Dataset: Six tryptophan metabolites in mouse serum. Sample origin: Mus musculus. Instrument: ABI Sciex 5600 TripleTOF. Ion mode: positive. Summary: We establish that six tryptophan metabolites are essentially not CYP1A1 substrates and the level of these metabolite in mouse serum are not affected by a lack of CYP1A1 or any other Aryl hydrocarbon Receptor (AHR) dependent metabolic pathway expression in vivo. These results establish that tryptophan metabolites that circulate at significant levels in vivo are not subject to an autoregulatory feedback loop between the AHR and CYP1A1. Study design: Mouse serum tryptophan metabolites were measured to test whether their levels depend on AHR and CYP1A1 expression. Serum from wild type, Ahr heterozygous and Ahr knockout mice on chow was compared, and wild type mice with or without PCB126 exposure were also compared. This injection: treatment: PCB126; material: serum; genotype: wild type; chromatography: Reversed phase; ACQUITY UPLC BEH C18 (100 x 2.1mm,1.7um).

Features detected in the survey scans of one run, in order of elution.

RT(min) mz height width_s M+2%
18.85 345.189 1.1e3 17 -
18.85 327.179 1.1e3 52 -
18.85 730.494 1.1e3 17 -
18.85 299.184 9.9e2 29 -
18.85 453.398 9.7e2 24 -
18.85 394.302 8.6e2 40 -
18.85 785.529 8.0e2 21 -
18.85 427.308 7.3e2 19 -
18.85 304.170 6.0e2 10 -
18.85 503.318 5.9e2 57 -
18.85 140.994 4.7e2 14 -
18.85 401.294 4.6e2 17 -
18.85 467.286 4.3e2 33 -
18.85 78.999 4.3e2 26 -
18.85 310.134 4.2e2 33 -
18.85 398.188 4.1e2 29 -
18.85 283.176 4.0e2 29 -
18.85 214.114 4.0e2 31 -
18.85 195.123 3.8e2 24 -
18.85 425.362 3.8e2 14 -
18.85 67.021 3.7e2 52 -
18.89 576.273 7.4e2 29 -
18.89 561.359 6.8e2 21 -
18.89 592.377 5.5e2 19 -
18.89 617.463 4.3e2 31 -
18.89 366.248 4.2e2 24 -
18.89 302.166 4.0e2 52 -
18.89 101.060 3.9e2 33 -
18.89 606.400 3.5e2 19 -
18.93 283.263 1.5e3 29 -
19.01 373.188 4.2e2 14 -
19.05 399.211 6.9e2 19 -
19.05 226.181 4.3e2 17 -
19.05 587.420 4.1e2 24 -
19.05 637.306 3.8e2 12 -
19.05 671.450 3.5e2 12 -
19.09 744.516 1.5e3 40 -
19.09 423.259 7.9e2 38 -
19.09 347.244 7.4e2 45 -
19.09 537.362 7.0e2 26 -
19.09 571.391 6.8e2 24 -
19.09 554.289 6.7e2 21 -
19.09 589.354 6.4e2 33 -
19.09 418.249 6.2e2 24 -
19.09 289.202 6.0e2 29 -
19.09 336.131 5.9e2 29 -
19.09 625.378 5.4e2 17 -
19.09 503.284 5.4e2 12 -
19.09 664.457 5.0e2 10 -
19.09 510.337 4.8e2 24 -
19.09 287.146 4.5e2 45 -
19.09 377.228 4.4e2 24 -
19.09 324.202 4.3e2 31 -
19.09 390.253 4.2e2 14 -
19.09 257.248 3.4e2 12 -
19.13 822.470 1.5e3 14 -
19.13 605.310 1.0e3 19 -
19.13 402.219 4.5e2 33 -
19.13 595.404 4.3e2 31 -
19.13 650.418 4.0e2 24 -
19.13 622.424 3.4e2 21 -
19.13 403.229 3.1e2 33 -
19.17 385.261 2.2e3 12 -
19.17 374.326 1.7e3 17 -
19.17 425.275 1.4e3 17 34
19.17 247.242 1.3e3 17 -
19.17 541.176 1.0e3 14 -
19.17 393.259 1.0e3 14 -
19.17 411.274 9.1e2 17 -
19.17 386.259 8.9e2 12 -
19.17 368.787 8.5e2 12 -
19.17 452.222 8.1e2 14 -
19.17 536.279 6.2e2 21 -
19.17 691.424 6.2e2 31 -
19.17 190.139 6.2e2 12 -
19.17 623.323 6.1e2 17 -
19.17 355.286 6.1e2 12 -
19.17 439.214 5.9e2 12 -
19.17 509.239 5.7e2 14 -
19.17 509.290 5.4e2 19 -
19.17 382.240 5.4e2 17 -
19.17 310.229 5.0e2 29 -
19.17 506.340 4.6e2 29 -
19.17 469.326 4.3e2 24 -
19.17 518.310 4.1e2 31 -
19.17 606.388 3.9e2 26 -
19.17 561.367 3.1e2 31 -
19.17 234.099 2.3e2 26 -
19.21 579.416 1.9e3 17 -
19.21 493.249 1.7e3 12 -
19.21 411.218 1.6e3 19 80
19.21 567.337 8.6e2 17 -
19.21 384.260 7.8e2 10 -
19.21 531.274 7.6e2 19 -
19.21 583.369 7.1e2 33 -
19.21 645.301 7.1e2 31 -
19.21 459.225 6.8e2 17 -
19.21 555.293 5.9e2 14 -
19.21 337.273 5.1e2 12 -
19.21 645.463 4.5e2 21 -
19.21 642.411 4.5e2 14 -
19.21 525.201 4.4e2 12 -
19.21 305.157 4.4e2 29 -
19.21 299.110 4.2e2 26 -
19.21 249.183 2.9e2 24 -
19.21 773.556 2.9e2 21 -
19.25 431.225 7.1e2 21 -
19.25 721.470 5.3e2 21 -
19.25 697.467 4.7e2 19 -
19.25 357.224 4.7e2 29 -
19.25 261.131 4.7e2 48 -
19.25 327.136 3.8e2 17 -
19.25 449.199 3.5e2 14 -
19.25 534.334 3.3e2 33 -
19.29 643.450 4.3e2 38 -
19.29 476.294 4.2e2 24 -
19.29 447.196 3.5e2 14 -
19.32 647.397 4.2e2 17 -
19.32 315.142 3.7e2 17 -
19.40 597.420 4.8e2 17 -
19.40 135.926 3.2e2 14 -
19.44 658.478 1.1e3 19 -
19.44 561.326 7.8e2 45 -
19.44 633.380 6.3e2 57 -
19.44 360.208 6.1e2 43 -
19.44 473.271 5.8e2 38 -
19.44 498.362 4.9e2 17 -
19.44 239.089 3.6e2 10 -
19.44 241.141 3.2e2 14 -
19.44 545.330 3.1e2 17 -
19.48 212.882 9.1e2 12 -
19.48 286.832 8.5e2 24 -
19.48 174.954 7.3e2 17 -
19.48 413.263 6.4e2 17 -
19.48 410.761 6.1e2 12 -
19.48 388.731 5.1e2 19 -
19.48 561.359 5.0e2 36 -
19.48 282.911 4.6e2 12 -
19.48 129.934 4.3e2 24 -
19.48 448.297 3.8e2 50 -
19.48 639.396 3.7e2 19 -
19.48 735.449 3.6e2 12 -
19.48 150.930 2.9e2 10 -
19.48 506.334 2.5e2 12 -
19.52 213.888 1.2e3 17 -
19.52 358.812 1.1e3 21 -
19.52 370.837 8.7e2 19 -
19.52 239.890 8.1e2 17 -
19.52 348.784 7.1e2 14 -
19.52 274.858 5.8e2 21 -
19.52 283.827 4.6e2 12 -
19.52 390.728 3.2e2 17 -
19.52 99.969 2.9e2 21 -
19.52 90.903 2.8e2 14 -
19.56 434.714 6.9e2 21 -
19.56 132.931 4.2e2 31 -
19.60 419.777 6.1e2 12 -
19.60 716.535 6.0e2 17 -
19.60 359.817 5.6e2 21 -
19.60 301.891 5.4e2 19 -
19.60 495.812 4.6e2 12 -
19.60 423.788 4.3e2 24 -
19.64 172.977 1.1e3 33 -
19.64 104.958 8.3e2 21 -
19.64 435.719 5.4e2 17 -
19.64 512.823 4.8e2 19 -
19.64 470.810 3.6e2 14 -
19.64 163.077 3.0e2 19 -
19.68 260.871 1.1e3 12 -
19.68 452.724 5.2e2 14 -
19.68 288.891 4.9e2 21 -
19.68 478.720 4.3e2 10 -
19.68 521.775 3.9e2 17 -
19.68 278.893 3.8e2 19 -
19.68 185.986 3.2e2 17 -
19.72 90.489 7.9e2 29 -
19.72 597.645 7.3e2 24 -
19.72 236.834 6.3e2 31 -
19.72 492.819 5.5e2 19 -
19.72 744.520 5.5e2 19 -
19.72 537.715 4.6e2 14 -
19.72 714.572 4.4e2 12 -
19.72 98.448 3.6e2 17 -
19.76 95.953 7.4e2 29 -
19.76 568.646 5.9e2 14 -
19.76 523.717 5.8e2 12 -
19.76 451.713 4.6e2 12 -
19.76 470.693 4.5e2 21 -
19.76 70.942 2.5e2 19 -
19.80 260.887 4.5e2 24 -
19.80 318.886 4.0e2 19 -
